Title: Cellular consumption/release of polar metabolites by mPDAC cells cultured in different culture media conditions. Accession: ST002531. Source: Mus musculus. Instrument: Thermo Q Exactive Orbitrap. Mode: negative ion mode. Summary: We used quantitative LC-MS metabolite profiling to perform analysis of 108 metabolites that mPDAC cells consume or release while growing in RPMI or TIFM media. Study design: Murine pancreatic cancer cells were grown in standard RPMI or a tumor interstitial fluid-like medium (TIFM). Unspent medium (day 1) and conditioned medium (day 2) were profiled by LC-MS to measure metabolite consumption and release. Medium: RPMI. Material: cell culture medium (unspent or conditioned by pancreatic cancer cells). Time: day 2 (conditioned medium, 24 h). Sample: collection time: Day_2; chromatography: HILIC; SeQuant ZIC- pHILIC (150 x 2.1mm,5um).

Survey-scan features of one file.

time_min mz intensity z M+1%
7.20 297.000 1.2e5 - -
7.20 135.057 1.2e5 - -
7.20 134.050 8.2e4 - -
7.20 340.945 4.1e4 - -
7.20 159.568 3.8e4 - -
7.20 221.008 3.6e4 - -
7.20 350.358 3.6e4 - -
7.20 98.804 3.3e4 - -
7.20 84.011 3.3e4 - -
7.20 753.676 3.2e4 - -
7.20 107.594 3.0e4 - -
7.20 271.320 3.0e4 - -
7.20 107.935 3.0e4 - -
7.20 340.957 3.0e4 - -
7.20 115.971 3.0e4 - -
7.20 125.901 2.9e4 - -
7.20 108.137 2.6e4 - -
7.20 320.559 2.5e4 - -
7.20 85.250 2.5e4 - -
7.20 105.986 2.2e4 - -
7.20 90.446 2.1e4 - -
7.22 150.018 2.1e5 - -
7.22 212.019 6.7e4 - -
7.22 553.796 5.8e4 - -
7.22 662.393 5.2e4 - -
7.22 263.100 4.2e4 - -
7.22 423.932 4.0e4 - -
7.22 133.993 3.8e4 - -
7.22 256.744 3.8e4 - -
7.22 155.035 3.7e4 - -
7.22 260.770 3.2e4 - -
7.22 98.809 3.2e4 - -
7.22 188.447 3.0e4 - -
7.22 109.794 3.0e4 - -
7.22 115.004 3.0e4 - -
7.22 464.166 2.9e4 - -
7.22 90.031 2.9e4 - -
7.22 74.843 2.9e4 - -
7.22 216.296 2.9e4 - -
7.22 117.436 2.8e4 - -
7.22 287.176 2.8e4 - -
7.22 211.733 2.8e4 - -
7.22 261.013 2.7e4 - -
7.22 97.521 2.7e4 - -
7.22 99.418 2.7e4 - -
7.22 205.875 2.6e4 - -
7.22 228.963 2.6e4 - -
7.22 75.477 2.3e4 - -
7.22 74.208 1.9e4 - -
7.24 128.023 2.0e5 - -
7.24 308.019 7.1e4 - -
7.24 865.167 4.6e4 - -
7.24 159.452 4.6e4 - -
7.24 384.520 3.7e4 - -
7.24 115.964 3.2e4 - -
7.24 411.496 3.2e4 - -
7.24 121.005 3.1e4 - -
7.24 136.087 3.0e4 - -
7.24 184.705 2.9e4 - -
7.24 89.206 2.8e4 - -
7.24 107.017 2.5e4 - -
7.24 81.553 2.2e4 - -
7.24 72.690 2.1e4 - -
7.26 201.115 9.7e4 - -
7.26 423.997 6.7e4 - -
7.26 365.138 4.1e4 - -
7.26 405.977 4.0e4 - -
7.26 85.197 3.1e4 - -
7.26 469.732 3.0e4 - -
7.26 98.815 2.4e4 - -
7.28 91.007 6.1e4 - -
7.28 228.971 5.4e4 - -
7.28 218.006 5.0e4 - -
7.28 245.160 2.6e4 - -
7.28 130.037 2.4e4 - -
7.28 230.968 1.9e4 - -
7.30 196.024 1.1e5 - -
7.30 255.983 3.1e4 - -
7.30 167.019 2.3e4 - -
7.32 304.000 1.9e5 - -
7.32 136.042 4.0e4 - -
7.32 138.021 3.0e4 - -
7.34 384.997 7.6e4 - -
7.34 309.016 4.5e4 - -
7.34 361.970 3.4e4 - -
7.34 201.041 3.2e4 - -
7.34 229.042 2.9e4 - -
7.34 137.025 2.4e4 - -
7.36 84.991 1.5e5 - -
7.36 88.005 1.1e5 - -
7.36 273.885 9.8e4 - -
7.36 194.097 6.1e4 - -
7.36 143.917 6.0e4 - -
7.36 79.031 3.8e4 - -
7.36 115.004 2.6e4 - -
7.36 122.976 2.4e4 - -
7.38 187.074 9.0e4 - -
7.38 135.946 4.9e4 - -
7.38 163.083 4.3e4 - -
7.38 80.975 3.2e4 - -
7.38 142.984 2.8e4 - -
7.38 256.929 2.2e4 - -
7.38 404.889 2.0e4 - -
7.40 350.863 9.8e4 1 25
7.40 112.986 9.6e4 - -
7.40 320.014 7.3e4 - -
7.40 256.088 5.6e4 - -
7.40 141.987 5.3e4 - -
7.40 128.981 4.2e4 - -
7.40 219.964 3.1e4 - -
7.40 220.962 2.8e4 - -
7.40 266.080 2.6e4 - -
7.40 152.979 2.1e4 - -
7.42 317.998 2.4e5 1 12
7.42 149.048 2.0e5 - -
7.42 126.020 1.5e5 - -
7.42 136.041 6.1e4 - -
7.42 151.064 5.9e4 - -
7.42 119.036 5.5e4 - -
7.42 131.037 4.9e4 - -
7.42 190.956 4.4e4 - -
7.42 159.060 3.6e4 - -
7.42 244.961 3.2e4 - -
7.42 326.911 2.9e4 - -
7.42 193.301 2.6e4 - -
7.42 200.954 2.6e4 - -
7.42 343.995 2.1e4 - -
7.42 342.122 2.1e4 - -
7.42 114.020 2.0e4 - -
7.44 176.004 1.5e5 - -
7.44 192.913 9.4e4 - -
7.44 323.015 5.2e4 - -
7.44 395.976 3.8e4 - -
7.44 322.011 2.0e4 - -
7.46 137.037 2.3e5 - -
7.46 196.905 7.8e4 - -
7.46 94.978 4.6e4 - -
7.46 274.882 4.5e4 - -
7.46 349.970 4.3e4 - -
7.46 150.964 4.0e4 - -
7.46 179.087 2.5e4 - -
7.46 114.935 2.2e4 - -
7.48 252.886 1.1e5 - -
7.48 336.901 8.6e4 1 21
7.48 292.893 5.0e4 - -
7.48 278.932 3.9e4 - -
7.48 189.042 3.6e4 - -
7.48 181.909 2.5e4 - -
7.48 485.137 2.0e4 - -
7.50 124.992 2.4e5 - -
7.50 254.884 1.2e5 - -
7.50 298.959 8.9e4 - -
7.50 411.093 6.6e4 1 20
7.50 243.064 4.0e4 - -
7.50 102.020 3.0e4 - -
7.50 173.083 2.9e4 - -
7.50 127.949 2.8e4 - -
7.50 362.061 2.8e4 - -
7.50 252.094 2.6e4 - -
7.50 115.922 2.2e4 - -
7.50 233.976 2.0e4 - -
7.52 161.068 5.4e4 - -
7.52 277.966 4.9e4 - -
7.52 115.004 3.4e4 - -
7.52 94.972 3.0e4 - -
7.52 137.942 2.9e4 - -
7.52 414.879 2.7e4 - -
7.52 182.059 2.2e4 - -
7.52 370.871 2.2e4 - -
7.52 668.507 2.1e4 - -
7.54 259.078 7.9e4 - -
7.54 294.906 2.2e4 - -
7.54 277.933 2.0e4 - -
7.56 94.978 5.1e4 - -
7.56 141.925 2.9e4 - -
7.56 433.044 2.5e4 - -
7.56 103.023 2.5e4 - -
7.58 76.971 1.8e5 - -
7.58 373.006 6.7e4 - -
7.58 172.993 5.1e4 - -
7.58 215.069 3.7e4 - -
7.58 292.036 3.2e4 - -
7.60 263.146 1.6e5 - -
7.60 116.058 8.8e4 - -
7.60 346.959 2.7e4 - -
7.60 100.005 2.4e4 - -
7.62 166.027 1.7e5 - -
7.62 162.078 3.7e4 - -
7.62 270.113 3.1e4 - -
7.62 143.109 3.0e4 - -
7.62 126.906 2.8e4 - -
7.62 340.912 2.1e4 - -
7.64 116.085 1.3e5 - -
7.64 116.081 7.4e4 - -
7.64 123.990 4.6e4 - -
7.64 184.969 4.2e4 - -
7.64 261.139 3.2e4 - -
7.64 124.002 2.9e4 - -
7.64 297.155 2.7e4 - -
7.66 199.039 1.7e5 - -
